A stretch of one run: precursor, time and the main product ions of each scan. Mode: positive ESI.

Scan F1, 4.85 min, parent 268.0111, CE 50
82.203 21
99.403 21
136.062 100

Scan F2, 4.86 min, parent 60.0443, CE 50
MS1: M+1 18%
42.034 1
43.018 37
60.044 100

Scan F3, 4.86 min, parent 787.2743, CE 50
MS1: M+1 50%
156.937 10
166.199 10
418.845 9
497.143 30
498.149 61
557.161 79
616.175 100
623.154 10

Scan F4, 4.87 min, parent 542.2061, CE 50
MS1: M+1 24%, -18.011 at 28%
109.976 49
162.080 56
184.091 100
275.029 58

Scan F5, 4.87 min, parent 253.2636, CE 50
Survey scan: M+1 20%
94.983 25
233.529 33
253.264 100

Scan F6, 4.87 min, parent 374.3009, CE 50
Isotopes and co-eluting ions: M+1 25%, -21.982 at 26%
50.889 70
52.572 73
53.078 78
120.213 100
227.762 89

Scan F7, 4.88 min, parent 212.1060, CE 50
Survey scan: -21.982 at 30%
58.065 100
168.069 55
186.921 47

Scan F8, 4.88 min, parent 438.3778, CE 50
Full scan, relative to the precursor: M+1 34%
57.355 52
57.616 46
60.695 50
89.060 100
160.204 56
228.429 58
228.597 51

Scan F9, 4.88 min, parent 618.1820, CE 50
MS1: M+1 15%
470.110 16
500.150 42
501.141 100
560.163 62

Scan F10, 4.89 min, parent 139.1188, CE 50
44.049 2
46.064 4
47.053 14
92.110 100
121.040 1
139.121 7

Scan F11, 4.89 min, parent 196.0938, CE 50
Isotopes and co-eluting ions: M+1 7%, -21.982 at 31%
45.045 46
55.835 34
57.800 34
59.750 34
60.339 32
80.643 34
82.865 33
88.794 36
114.365 36
152.057 100

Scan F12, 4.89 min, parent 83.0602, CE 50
42.034 100
83.060 14

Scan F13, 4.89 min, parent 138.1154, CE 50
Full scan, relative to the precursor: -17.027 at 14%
47.053 21
91.107 100
92.110 37

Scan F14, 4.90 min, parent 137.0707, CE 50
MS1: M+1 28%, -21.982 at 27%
92.049 8
94.065 22
109.075 26
110.035 10
119.036 10
137.071 100

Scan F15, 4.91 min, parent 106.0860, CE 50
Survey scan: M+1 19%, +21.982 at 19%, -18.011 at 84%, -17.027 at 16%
42.999 12
44.021 12
58.065 85
89.083 21
106.086 100

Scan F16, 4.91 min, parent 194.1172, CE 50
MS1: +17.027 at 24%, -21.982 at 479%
62.017 30
135.044 100
188.878 35
194.118 83

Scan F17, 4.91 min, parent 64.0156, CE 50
47.634 89
47.990 100
48.688 88
51.019 86
59.585 84

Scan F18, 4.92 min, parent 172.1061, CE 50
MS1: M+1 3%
85.074 1
99.090 2
109.074 10
113.069 2
126.101 100
137.069 2
172.106 3

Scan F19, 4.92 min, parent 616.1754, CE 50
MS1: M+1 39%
467.094 3
468.104 6
469.112 2
471.126 2
481.110 3
482.118 10
483.125 16
484.129 2
496.135 4
497.142 56
498.150 87
556.156 1
557.163 84
616.176 100

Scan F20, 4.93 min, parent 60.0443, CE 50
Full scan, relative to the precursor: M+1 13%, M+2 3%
42.034 1
43.018 37
60.044 100

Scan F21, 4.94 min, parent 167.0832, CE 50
94.073 2
103.054 2
104.057 11
108.052 2
120.081 13
121.084 100
132.052 3

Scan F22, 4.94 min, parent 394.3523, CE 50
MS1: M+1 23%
63.641 82
65.742 73
72.994 96
74.806 75
78.297 74
113.338 81
134.096 100

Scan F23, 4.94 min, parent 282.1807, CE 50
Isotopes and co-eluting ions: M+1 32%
50.147 77
55.978 86
82.894 100
93.292 85
163.618 91
205.774 86
251.401 86

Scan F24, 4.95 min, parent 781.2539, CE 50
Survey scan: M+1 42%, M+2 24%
98.953 4
148.169 3
178.919 3
468.101 5
482.120 6
483.127 14
497.141 34
498.150 63
498.237 5
551.453 3
557.162 69
616.176 100
616.303 7
728.096 3

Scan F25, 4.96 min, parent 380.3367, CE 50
91.118 92
96.176 93
109.033 98
126.222 100
192.120 97
196.317 94

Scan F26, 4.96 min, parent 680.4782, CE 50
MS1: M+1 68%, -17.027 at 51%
451.564 89
506.591 100

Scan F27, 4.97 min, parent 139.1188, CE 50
44.048 2
46.064 4
47.053 13
92.110 100
139.120 5

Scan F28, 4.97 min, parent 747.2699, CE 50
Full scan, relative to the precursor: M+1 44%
86.093 4
389.774 4
482.119 4
483.127 14
497.145 29
498.149 42
557.164 61
616.176 100
657.214 4

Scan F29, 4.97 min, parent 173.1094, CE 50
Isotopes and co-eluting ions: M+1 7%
48.029 8
110.078 16
126.101 55
127.105 100

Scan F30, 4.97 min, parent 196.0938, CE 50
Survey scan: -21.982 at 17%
44.934 67
45.033 76
142.881 68
152.057 100

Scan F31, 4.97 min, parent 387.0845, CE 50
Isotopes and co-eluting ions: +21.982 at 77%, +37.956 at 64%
51.926 73
52.935 100
98.010 79
177.010 78
223.014 84

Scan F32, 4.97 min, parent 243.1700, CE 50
59.003 23
62.930 23
120.138 22
197.165 74
243.172 100

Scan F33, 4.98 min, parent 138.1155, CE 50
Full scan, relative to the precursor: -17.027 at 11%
47.053 21
91.107 100
91.113 13
92.110 48

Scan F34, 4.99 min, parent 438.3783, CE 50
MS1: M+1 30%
89.060 100
131.994 58
133.086 67
236.909 60

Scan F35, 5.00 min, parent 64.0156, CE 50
46.211 98
54.625 98
58.918 100

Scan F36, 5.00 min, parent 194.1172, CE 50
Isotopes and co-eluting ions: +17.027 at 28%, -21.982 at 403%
81.318 33
101.875 31
107.302 34
135.044 100
194.117 65

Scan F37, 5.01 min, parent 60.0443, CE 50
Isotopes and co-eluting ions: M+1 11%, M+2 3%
42.034 1
43.018 35
60.044 100

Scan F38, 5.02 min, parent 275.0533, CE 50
51.479 80
51.790 93
63.545 78
145.182 77
159.172 100
188.022 92
228.423 80

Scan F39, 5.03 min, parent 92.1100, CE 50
42.034 15
44.049 33
46.064 57
47.053 99
92.110 100

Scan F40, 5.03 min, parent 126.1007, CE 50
96.955 3
99.090 7
109.074 37
126.101 100

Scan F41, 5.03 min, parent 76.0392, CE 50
62.538 56
76.039 100

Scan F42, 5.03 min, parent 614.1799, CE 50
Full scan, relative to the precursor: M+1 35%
98.023 5
353.862 5
466.099 7
480.128 7
481.129 14
495.146 51
496.154 72
555.168 70
614.180 100

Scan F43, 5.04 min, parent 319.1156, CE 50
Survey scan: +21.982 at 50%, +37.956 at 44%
76.203 100
94.496 89
147.500 95

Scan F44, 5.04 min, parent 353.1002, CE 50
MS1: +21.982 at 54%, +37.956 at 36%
56.377 89
56.478 87
104.573 95
147.013 100
164.444 100
183.215 100
258.302 94

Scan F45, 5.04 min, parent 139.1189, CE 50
44.049 2
46.064 5
47.053 14
92.110 100
139.120 5

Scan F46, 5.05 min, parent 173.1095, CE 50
120.144 33
126.101 39
127.105 100

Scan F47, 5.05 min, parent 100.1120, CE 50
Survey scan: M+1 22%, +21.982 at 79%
55.054 38
83.086 44
89.078 23
89.091 20
100.112 100

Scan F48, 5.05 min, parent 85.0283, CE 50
54.698 23
85.028 100

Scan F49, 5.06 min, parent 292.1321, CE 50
60.081 100
96.058 38
96.677 32
157.042 40

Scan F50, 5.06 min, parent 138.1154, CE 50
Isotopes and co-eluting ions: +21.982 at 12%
46.064 7
47.053 19
91.107 100
92.110 42
138.116 6

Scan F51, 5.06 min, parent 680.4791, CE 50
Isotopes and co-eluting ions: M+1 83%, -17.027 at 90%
76.615 100
92.213 92
94.145 85
144.270 100
183.360 84
325.614 84
406.356 84

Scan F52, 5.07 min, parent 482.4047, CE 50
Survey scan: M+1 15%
54.049 99
109.126 89
223.804 99
413.176 100

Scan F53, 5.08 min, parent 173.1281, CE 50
60.967 53
119.869 61
126.102 100
127.104 85

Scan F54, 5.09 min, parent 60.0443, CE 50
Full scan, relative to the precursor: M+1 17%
42.034 2
43.018 36
60.044 100

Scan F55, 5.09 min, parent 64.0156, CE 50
40.471 100

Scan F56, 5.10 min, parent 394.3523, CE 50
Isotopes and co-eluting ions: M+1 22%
51.898 67
77.881 63
119.868 60
394.349 100

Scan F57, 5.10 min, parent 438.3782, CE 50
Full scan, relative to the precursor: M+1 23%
54.481 92
80.146 78
90.357 86
100.913 83
135.201 92
140.237 100
189.384 89
211.891 92

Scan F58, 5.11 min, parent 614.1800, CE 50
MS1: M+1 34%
98.041 6
142.819 7
227.838 7
336.730 8
466.106 8
481.134 15
494.142 9
495.147 48
496.156 85
555.167 71
614.180 100

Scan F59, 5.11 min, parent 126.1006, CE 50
63.955 10
109.075 43
126.101 100

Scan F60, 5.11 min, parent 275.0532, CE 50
55.716 76
56.851 79
76.999 72
93.297 73
119.179 71
130.577 73
188.022 100
240.145 74

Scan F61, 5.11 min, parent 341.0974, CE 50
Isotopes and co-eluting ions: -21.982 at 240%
95.086 98
154.123 100
171.149 75
303.171 74

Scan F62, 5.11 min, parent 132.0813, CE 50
41.039 1
43.054 2
44.049 10
86.096 100

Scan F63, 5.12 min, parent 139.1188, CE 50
44.049 2
46.064 4
47.053 14
92.110 100
139.119 5

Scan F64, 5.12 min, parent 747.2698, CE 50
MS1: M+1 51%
84.104 3
325.129 2
468.103 4
482.117 3
483.123 12
497.141 34
498.150 62
498.237 4
557.083 1
557.163 81
616.176 100
616.303 5
702.054 3

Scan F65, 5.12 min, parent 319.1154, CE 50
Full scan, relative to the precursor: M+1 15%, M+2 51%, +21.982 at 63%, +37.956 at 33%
95.060 65
142.017 68
158.012 61
172.997 100
250.830 62

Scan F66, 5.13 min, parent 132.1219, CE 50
41.038 1
43.054 2
44.049 9
86.096 100

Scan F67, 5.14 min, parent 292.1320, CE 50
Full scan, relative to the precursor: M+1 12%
60.081 100
125.017 17
157.043 30
260.107 31

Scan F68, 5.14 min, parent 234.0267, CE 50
53.828 82
56.121 80
84.702 76
103.176 81
117.951 100
153.793 90
206.563 82

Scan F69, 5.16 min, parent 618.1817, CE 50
133.139 18
337.332 17
419.023 17
500.148 21
501.143 100
560.161 83

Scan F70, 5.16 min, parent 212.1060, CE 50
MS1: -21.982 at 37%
58.065 100
79.108 31
79.939 39
168.070 69

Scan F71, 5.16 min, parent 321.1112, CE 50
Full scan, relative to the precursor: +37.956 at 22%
58.680 89
65.320 100
96.870 92
191.435 90

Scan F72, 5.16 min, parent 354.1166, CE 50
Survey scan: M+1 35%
94.862 100
119.144 90
134.178 86
261.256 83

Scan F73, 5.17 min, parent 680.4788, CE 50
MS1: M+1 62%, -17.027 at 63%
105.135 92
243.524 94
247.211 91
257.811 100
290.451 88

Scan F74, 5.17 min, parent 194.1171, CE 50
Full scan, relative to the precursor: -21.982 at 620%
47.915 29
49.906 32
58.065 39
135.044 100
194.117 81

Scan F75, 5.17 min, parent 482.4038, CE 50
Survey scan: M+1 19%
60.800 56
65.018 57
73.741 54
89.060 100
108.431 60

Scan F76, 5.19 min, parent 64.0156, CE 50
42.239 82
43.351 78
45.326 78
45.805 83
46.069 81
47.433 93
47.756 76
48.397 77
49.366 100
52.738 83
53.544 77
59.316 81
59.716 81
62.354 90

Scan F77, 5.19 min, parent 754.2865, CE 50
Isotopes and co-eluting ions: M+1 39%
466.929 23
497.146 34
498.153 49
557.160 51
616.178 100

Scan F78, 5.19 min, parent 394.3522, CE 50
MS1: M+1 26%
60.087 50
134.097 59
187.756 43
394.347 100

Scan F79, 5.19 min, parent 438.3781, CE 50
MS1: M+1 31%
59.412 92
61.520 98
67.079 100
81.641 85
371.340 91

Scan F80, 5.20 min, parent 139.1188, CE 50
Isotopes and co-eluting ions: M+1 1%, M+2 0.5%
44.049 2
46.064 5
47.053 13
92.110 100
139.120 5

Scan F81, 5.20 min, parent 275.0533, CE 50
61.493 91
63.646 100
186.007 100
211.855 93

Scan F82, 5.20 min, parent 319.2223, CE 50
75.872 93
89.939 89
119.078 100
253.066 82

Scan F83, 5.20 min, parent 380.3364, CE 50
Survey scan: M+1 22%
54.556 75
78.648 86
109.281 100
204.260 80
216.172 85

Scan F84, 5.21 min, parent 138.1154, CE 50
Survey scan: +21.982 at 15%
47.053 17
91.107 100
92.110 43

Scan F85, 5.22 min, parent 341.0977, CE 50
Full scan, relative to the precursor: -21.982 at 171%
126.995 50
141.649 56
154.123 100

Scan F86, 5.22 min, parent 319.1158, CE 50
51.094 84
83.002 75
89.059 100
135.240 81
144.467 79
306.191 79

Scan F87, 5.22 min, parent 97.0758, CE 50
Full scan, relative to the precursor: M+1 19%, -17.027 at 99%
45.736 11
64.412 10
97.076 100

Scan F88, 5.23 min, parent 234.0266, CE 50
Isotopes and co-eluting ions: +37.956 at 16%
68.106 100
80.332 81
82.398 88
94.516 86
101.317 80
118.389 98
170.460 89

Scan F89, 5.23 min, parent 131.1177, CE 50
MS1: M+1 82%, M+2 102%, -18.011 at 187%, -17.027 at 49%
44.050 12
45.939 3
86.096 100
88.076 4
131.118 28

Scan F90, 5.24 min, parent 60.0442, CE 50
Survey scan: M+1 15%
42.034 1
43.018 35
60.044 100

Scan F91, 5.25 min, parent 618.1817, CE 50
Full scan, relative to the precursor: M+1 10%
117.849 17
230.892 17
275.716 18
499.144 26
501.140 100
549.757 18
560.161 63

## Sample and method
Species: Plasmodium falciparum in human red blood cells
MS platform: Thermo Orbitrap Exploris 240
Material: red blood cells
Health: infected
Time: 8 h
Dose: 41 µM
Strain: PfD7-GFP
Sample: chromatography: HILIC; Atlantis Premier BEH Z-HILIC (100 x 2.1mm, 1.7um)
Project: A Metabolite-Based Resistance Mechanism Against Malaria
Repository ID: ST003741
